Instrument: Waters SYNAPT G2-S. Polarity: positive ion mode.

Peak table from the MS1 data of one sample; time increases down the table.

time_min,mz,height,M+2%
3.45,139.075,4.1e2,-
3.45,227.089,4.1e2,-
3.45,229.085,4.1e2,-
3.45,296.160,4.1e2,-
3.45,208.096,4.0e2,-
3.45,214.107,4.0e2,-
3.45,219.101,4.0e2,-
3.45,201.125,3.9e2,-
3.47,132.065,1.6e3,-
3.47,189.125,1.6e3,-
3.47,149.060,1.5e3,-
3.47,107.049,1.5e3,-
3.47,156.102,1.4e3,-
3.47,203.081,1.1e3,-
3.47,207.138,1.1e3,-
3.47,208.060,1.1e3,-
3.47,285.102,1.0e3,-
3.47,121.028,9.9e2,-
3.47,129.054,9.4e2,-
3.47,183.043,9.2e2,-
3.47,195.137,8.8e2,-
3.47,181.086,8.2e2,-
3.47,158.081,8.2e2,-
3.47,131.085,8.2e2,-
3.47,227.102,8.1e2,-
3.47,166.097,7.9e2,-
3.47,173.132,7.9e2,-
3.47,174.112,7.3e2,-
3.47,364.139,7.1e2,-
3.47,147.080,7.0e2,-
3.47,133.064,6.6e2,-
3.47,261.086,6.6e2,-
3.47,181.063,6.5e2,-
3.47,174.055,6.5e2,-
3.47,242.114,6.4e2,-
3.47,137.023,6.3e2,-
3.47,215.139,6.2e2,-
3.47,297.153,6.1e2,-
3.47,169.050,6.1e2,-
3.47,237.123,5.6e2,-
